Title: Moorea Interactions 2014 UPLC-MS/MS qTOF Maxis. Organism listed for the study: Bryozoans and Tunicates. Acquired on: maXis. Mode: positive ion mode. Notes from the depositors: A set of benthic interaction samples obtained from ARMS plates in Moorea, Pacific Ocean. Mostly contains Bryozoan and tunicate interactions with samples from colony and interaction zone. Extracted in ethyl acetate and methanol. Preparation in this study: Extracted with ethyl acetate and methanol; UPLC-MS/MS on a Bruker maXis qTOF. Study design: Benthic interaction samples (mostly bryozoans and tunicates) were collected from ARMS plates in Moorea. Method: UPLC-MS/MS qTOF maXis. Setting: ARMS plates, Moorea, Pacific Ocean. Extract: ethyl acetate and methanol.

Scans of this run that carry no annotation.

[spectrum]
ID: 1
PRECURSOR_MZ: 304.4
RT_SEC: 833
         m/e       I(rel)
=========================
       113.6           33
       120.8           28
       130.8           32
       173.8           34
       178.6           35
       186.6           37
       203.6           42
       207.1           29
       229.5           32
       230.6           30
       234.5           32
       236.5           31
       237.6           45
       244.0           55
       245.5          100
       247.0           32
       251.0           42
       252.5           32
       263.5           79
       264.5           41
       270.5           35
       301.4           52

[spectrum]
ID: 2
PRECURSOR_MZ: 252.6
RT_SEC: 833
         m/e       I(rel)
=========================
        76.2           28
       115.8           28
       127.0           37
       134.9           29
       150.7           25
       159.7           29
       159.7           29
       159.8           35
       178.6           38
       180.6           25
       181.6           34
       185.1           36
       188.8           24
       198.6           25
       199.6           58
       200.6           28
       208.1           32
       212.6           27
       216.6           56
       217.6           33
       234.6          100
       236.6           31

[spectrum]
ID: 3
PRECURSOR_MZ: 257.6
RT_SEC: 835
         m/e       I(rel)
=========================
       102.7           39
       104.8           40
       112.7           39
       122.9           32
       136.7           34
       145.8           43
       158.7           45
       159.8           42
       185.6           33
       186.0           20
       192.1           47
       198.6           64
       198.7           41
       199.6           46
       201.1           42
       203.6           37
       208.6           32
       216.6           38
       234.6          100
       253.5           38
       254.0           25
       254.6           32

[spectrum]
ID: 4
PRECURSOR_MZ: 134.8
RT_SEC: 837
         m/e       I(rel)
=========================
        98.7            5
       104.9           26
       119.9           40
       120.9          100
       122.8           21

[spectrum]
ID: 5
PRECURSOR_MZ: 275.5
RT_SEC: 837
         m/e       I(rel)
=========================
        88.4           21
       106.9           20
       118.8           17
       138.7           24
       139.8           20
       146.6           26
       172.8           19
       178.6           23
       184.7           19
       192.6           19
       197.1           18
       198.6           38
       200.6           22
       201.6           19
       203.6           20
       212.6           19
       221.5           20
       230.6           20
       234.6          100
       241.5           22
       247.5           22
       268.8           19

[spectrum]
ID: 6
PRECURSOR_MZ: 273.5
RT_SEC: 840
         m/e       I(rel)
=========================
        57.8           17
       113.8           21
       128.8           19
       166.7           18
       185.8           20
       191.6           21
       194.6           17
       198.6           41
       210.6           16
       211.6           22
       212.9           21
       216.6           31
       218.6           16
       225.6           15
       234.6          100
       243.2           15
       255.0           25
       255.9           18
       262.5           19
       270.7           15
       273.8           14
       273.8           20

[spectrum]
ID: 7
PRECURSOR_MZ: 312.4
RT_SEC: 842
         m/e       I(rel)
=========================
       182.8           43
       185.6           47
       188.1           24
       197.6           47
       198.7           52
       217.0           24
       234.8           37
       246.5           29
       250.5           41
       251.5           30
       252.5           30
       260.5           33
       268.5           36
       276.5           76
       276.5          100
       277.5           44
       281.4           30
       288.4           34
       294.4           34
       294.4           56
       295.8           27
       312.4           33
